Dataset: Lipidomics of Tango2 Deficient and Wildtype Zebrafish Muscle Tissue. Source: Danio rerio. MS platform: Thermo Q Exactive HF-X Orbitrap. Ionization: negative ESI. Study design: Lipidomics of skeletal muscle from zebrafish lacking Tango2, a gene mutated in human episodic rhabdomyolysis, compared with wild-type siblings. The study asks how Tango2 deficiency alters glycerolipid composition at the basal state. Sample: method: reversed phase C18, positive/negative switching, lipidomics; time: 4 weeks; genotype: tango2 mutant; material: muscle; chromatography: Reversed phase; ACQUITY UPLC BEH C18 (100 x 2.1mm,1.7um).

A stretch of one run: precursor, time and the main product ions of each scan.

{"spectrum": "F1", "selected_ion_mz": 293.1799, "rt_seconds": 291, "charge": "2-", "peak_list": {"293.1798": 100, "96.9592": 50, "216.1153": 8, "252.9882": 5, "272.9981": 4, "60.7242": 2, "244.9838": 1, "164.8365": 1, "271.7278": 1, "93.7756": 1, "167.3504": 1, "193.1604": 1, "192.1152": 1, "109.5224": 1}}

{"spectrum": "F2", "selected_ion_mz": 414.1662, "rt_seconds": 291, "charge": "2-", "peak_list": {"414.1660": 100, "126.8803": 50, "160.8416": 22, "125.8725": 22, "215.4150": 12, "157.8626": 3, "60.8186": 2, "288.2923": 2, "327.0060": 2, "196.8849": 1, "307.0005": 1, "185.0586": 1, "59.5878": 1, "394.0105": 1, "255.2608": 1, "404.9235": 1, "91.4102": 1, "53.0687": 1, "166.9978": 1, "101.2830": 1, "55.8612": 1, "56.5089": 1, "104.7643": 1}}

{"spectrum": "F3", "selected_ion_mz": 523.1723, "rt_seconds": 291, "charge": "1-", "peak_list": {"414.1659": 100, "216.0955": 43, "125.8726": 41, "126.8801": 16, "487.1971": 13, "157.8623": 10, "155.8829": 9, "137.8565": 5}}

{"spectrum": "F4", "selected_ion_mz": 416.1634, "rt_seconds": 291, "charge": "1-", "peak_list": {"416.1632": 100, "128.8774": 54, "162.8385": 33, "127.8694": 22, "160.8418": 19, "216.0954": 14, "159.8598": 4, "126.8804": 2, "288.2925": 2, "308.0052": 2, "125.8731": 2}}

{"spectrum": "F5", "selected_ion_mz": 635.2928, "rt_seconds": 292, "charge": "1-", "peak_list": {"635.2928": 100, "78.9580": 26, "367.1687": 20, "218.1827": 11, "218.1568": 10, "527.3735": 4, "281.1292": 4, "414.9271": 4, "503.4278": 4, "254.2747": 4, "244.8082": 3, "162.8406": 3}}

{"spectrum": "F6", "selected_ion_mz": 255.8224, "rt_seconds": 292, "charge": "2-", "peak_list": {"219.8455": 100, "217.8506": 2, "255.8229": 2, "201.8354": 2, "219.1058": 1}}

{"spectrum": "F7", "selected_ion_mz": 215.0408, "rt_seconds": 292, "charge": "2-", "peak_list": {"125.8725": 100, "157.8627": 25, "194.9879": 15, "166.9922": 11, "182.8596": 11, "126.8802": 7, "128.9948": 5, "219.1080": 4, "159.0421": 4, "170.8701": 4, "197.1181": 4, "195.0064": 4, "122.8928": 3, "219.1341": 2, "78.9176": 2, "60.5682": 2, "153.1271": 2, "171.1026": 2, "186.9985": 2, "164.9959": 2, "116.9947": 2, "66.8289": 2, "169.1568": 1, "72.4252": 1, "159.9635": 1}}

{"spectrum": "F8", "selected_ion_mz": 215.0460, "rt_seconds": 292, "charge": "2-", "peak_list": {"125.8724": 100, "157.8627": 29, "194.9872": 20, "182.8599": 13, "218.1298": 9, "166.9924": 9, "126.8802": 7, "128.9949": 5, "195.0069": 5, "197.1181": 4, "159.0420": 3, "170.8707": 3, "60.6009": 3, "116.9951": 3, "60.5978": 2, "153.1288": 2, "186.9991": 2, "164.9948": 2, "61.9874": 2, "125.7333": 2, "167.0071": 2, "110.0421": 2, "163.7508": 1, "85.0628": 1, "104.5564": 1}}

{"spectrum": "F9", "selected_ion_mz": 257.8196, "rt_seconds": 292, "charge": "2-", "peak_list": {"221.8424": 100, "219.8455": 47, "257.8201": 2, "218.1080": 2, "203.8314": 1}}

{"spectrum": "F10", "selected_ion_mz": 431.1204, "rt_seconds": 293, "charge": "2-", "peak_list": {"231.0752": 100, "199.0374": 61, "173.0580": 41, "215.9734": 22, "431.1140": 21, "411.0068": 19, "390.9975": 13, "301.7026": 8, "231.0093": 8, "143.0495": 6, "215.9399": 6, "60.9205": 5, "171.0563": 5, "162.8392": 4, "60.7358": 4, "412.0101": 4, "215.9133": 4, "216.0041": 4, "71.6232": 4, "370.9956": 4, "57.0083": 3, "254.7610": 3, "107.4825": 3, "54.8597": 3, "80.5739": 3, "89.3522": 3}}

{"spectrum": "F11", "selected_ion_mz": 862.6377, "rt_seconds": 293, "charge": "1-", "peak_list": {"702.4811": 100, "792.7457": 76, "60.9171": 74, "213.0145": 71, "60.9215": 64, "573.1489": 60, "165.8298": 60, "627.6245": 58, "827.2859": 57}}

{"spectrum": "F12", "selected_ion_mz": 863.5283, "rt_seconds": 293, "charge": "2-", "peak_list": {"435.0191": 100, "301.6552": 71, "702.3989": 61, "580.0432": 49, "650.0480": 48, "213.0135": 35, "1512.8154": 34, "366.3347": 32, "164.8980": 29, "364.0726": 28}}

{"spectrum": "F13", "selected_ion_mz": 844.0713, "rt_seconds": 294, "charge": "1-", "peak_list": {"215.9176": 100, "215.8923": 16, "829.6266": 12, "94.9117": 11, "172.8457": 10, "84.0607": 10, "88.9409": 9}}

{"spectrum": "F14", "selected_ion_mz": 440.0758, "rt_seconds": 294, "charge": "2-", "peak_list": {"160.8416": 100, "440.0754": 27, "215.8924": 14, "215.9191": 5, "60.7434": 3, "405.1073": 2, "150.4529": 2, "133.6658": 2, "111.1092": 2, "54.8215": 2, "54.1283": 2, "138.2974": 2, "85.1487": 2, "166.6765": 2, "51.8489": 2}}

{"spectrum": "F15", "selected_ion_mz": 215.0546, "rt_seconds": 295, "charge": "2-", "peak_list": {"125.8725": 100, "157.8625": 27, "194.9873": 19, "182.8589": 9, "166.9926": 9, "126.8805": 8, "219.1248": 7, "195.0067": 4, "128.9949": 4, "197.1186": 4, "122.8935": 4, "159.0423": 4, "170.8707": 3, "60.5667": 3, "219.1019": 3, "167.0109": 3, "116.9949": 2, "153.1286": 2, "164.9946": 2, "186.8974": 2, "61.9873": 2, "131.9751": 2, "137.1749": 2, "226.1311": 2, "235.0637": 1, "60.4071": 1}}

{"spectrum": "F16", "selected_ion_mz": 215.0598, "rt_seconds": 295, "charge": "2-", "peak_list": {"125.8724": 100, "157.8625": 27, "194.9869": 17, "166.9925": 8, "126.8804": 8, "182.8587": 7, "122.8934": 4, "195.0066": 4, "159.0418": 4, "170.8705": 3, "153.1280": 3, "128.9949": 3, "186.8975": 3, "60.7464": 3, "197.1167": 2, "116.9949": 2, "63.0642": 2, "91.0682": 1, "79.6793": 1, "59.4535": 1, "100.3688": 1, "239.5153": 1, "185.6745": 1, "87.0078": 1, "59.5857": 1}}

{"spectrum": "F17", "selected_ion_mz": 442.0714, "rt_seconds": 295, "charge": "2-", "peak_list": {"162.8386": 100, "442.0720": 28, "215.8970": 14, "160.8416": 6, "60.7455": 4, "215.8705": 4, "265.9809": 2, "96.9593": 2, "405.1013": 2, "55.7057": 2, "367.4742": 2, "164.8159": 2}}

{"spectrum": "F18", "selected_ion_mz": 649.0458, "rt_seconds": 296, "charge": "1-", "peak_list": {"649.0457": 100, "435.0237": 20, "60.9219": 4, "347.0123": 2, "580.0525": 2, "629.0444": 2, "213.0145": 2, "367.0204": 2, "196.2091": 2, "148.1671": 1, "184.0783": 1}}

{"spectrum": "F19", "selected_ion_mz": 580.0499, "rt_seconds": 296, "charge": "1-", "peak_list": {"580.0502": 100, "367.0359": 10, "491.0454": 2, "559.0370": 2, "560.0401": 2, "451.0180": 1}}

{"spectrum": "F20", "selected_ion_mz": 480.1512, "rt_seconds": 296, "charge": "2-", "peak_list": {"283.2647": 100, "407.1221": 46, "125.8723": 23, "215.9450": 20, "126.8802": 10, "196.0376": 9, "78.9581": 7, "157.8616": 6, "60.7406": 4, "140.0105": 4, "459.9984": 4, "155.8841": 4, "168.8913": 3, "461.0010": 3, "480.1447": 2, "244.4523": 2, "87.8712": 2, "283.0553": 2, "272.2287": 2, "329.9329": 2, "396.3638": 2, "453.6078": 2, "54.9594": 2, "61.4353": 2, "54.8643": 2, "55.9723": 2, "52.7315": 2}}

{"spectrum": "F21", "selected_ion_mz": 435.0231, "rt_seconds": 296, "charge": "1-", "peak_list": {"435.0234": 100, "215.9418": 6, "347.0114": 2, "415.0232": 2, "327.0044": 2, "374.9870": 1, "367.0193": 1, "395.0114": 1, "307.0022": 1, "354.9840": 1, "328.9845": 1, "215.9216": 1}}

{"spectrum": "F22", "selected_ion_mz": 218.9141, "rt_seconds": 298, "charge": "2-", "peak_list": {"174.9894": 100, "160.8416": 94, "215.7685": 75, "198.9812": 60, "198.9995": 55, "178.9931": 50, "129.8667": 47, "190.9927": 34, "215.7944": 27, "175.0372": 26, "170.9865": 25, "201.8793": 20, "201.8350": 18, "132.9896": 18, "158.8930": 18, "60.7621": 17, "202.8866": 17, "61.9874": 15, "154.9922": 15, "127.8697": 15, "142.8980": 15, "128.8698": 12, "189.4072": 12, "84.4536": 11, "127.7299": 10, "200.7545": 10, "184.8757": 10, "56.6763": 9, "159.8939": 9, "104.9936": 9, "62.2348": 9, "82.0097": 9, "84.8934": 9, "121.6487": 9, "61.5980": 9}}

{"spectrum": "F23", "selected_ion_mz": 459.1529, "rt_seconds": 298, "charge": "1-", "peak_list": {"245.0909": 100, "459.1532": 31, "200.9943": 3, "438.9977": 3, "92.0890": 2, "418.9829": 2, "199.0400": 2, "300.3041": 2, "312.6808": 2}}

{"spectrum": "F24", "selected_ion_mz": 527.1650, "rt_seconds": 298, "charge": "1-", "peak_list": {"416.1631": 100, "127.8695": 44, "418.1608": 41, "60.9223": 27, "129.8668": 16, "466.9851": 12, "408.7388": 10, "128.8781": 9, "491.4206": 9, "448.2385": 8}}

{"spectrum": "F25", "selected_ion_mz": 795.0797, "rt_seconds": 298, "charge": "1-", "peak_list": {"795.0798": 100, "398.3586": 30, "561.8888": 28, "74.0211": 26}}

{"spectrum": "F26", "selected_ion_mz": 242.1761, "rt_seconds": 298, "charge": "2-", "peak_list": {"242.1764": 100, "225.1497": 48, "181.1594": 26, "218.4351": 10, "160.8415": 10, "162.8383": 10, "223.0000": 5, "125.8724": 5, "60.5877": 5, "143.9087": 4, "194.9869": 4, "224.1648": 4, "202.9938": 4, "124.8898": 4, "64.4907": 3, "103.9189": 3, "174.9539": 3, "69.1263": 2, "261.1205": 2, "198.9851": 2, "104.0370": 2, "107.6432": 2, "101.3911": 2, "62.5761": 2, "67.1148": 2}}

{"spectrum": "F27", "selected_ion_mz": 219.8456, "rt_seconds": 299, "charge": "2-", "peak_list": {"219.8455": 100, "160.8416": 7, "129.8667": 3, "202.8869": 2, "201.8345": 1, "184.8762": 1, "201.8798": 1, "161.8562": 1}}

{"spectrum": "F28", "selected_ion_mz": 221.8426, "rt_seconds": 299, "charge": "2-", "peak_list": {"221.8425": 100, "162.8386": 12, "176.8364": 3, "203.8319": 3, "204.8830": 1, "186.8720": 1, "219.8458": 1, "202.8861": 1, "203.8754": 1, "201.8791": 1, "218.9186": 1, "177.0344": 1, "60.9218": 1, "154.9911": 1, "184.8769": 1}}

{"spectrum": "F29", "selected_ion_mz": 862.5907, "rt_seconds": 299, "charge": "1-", "peak_list": {"710.9216": 100, "711.0573": 92, "60.9288": 92, "213.0144": 89, "251.0572": 50, "60.9253": 45, "168.0149": 40, "93.8618": 39}}

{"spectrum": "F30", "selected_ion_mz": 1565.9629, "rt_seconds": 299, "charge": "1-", "peak_list": {"711.0998": 100, "301.7143": 32, "1387.3285": 30, "911.4713": 29, "150.7950": 28, "1035.4846": 28, "232.6759": 27, "293.9950": 26}}
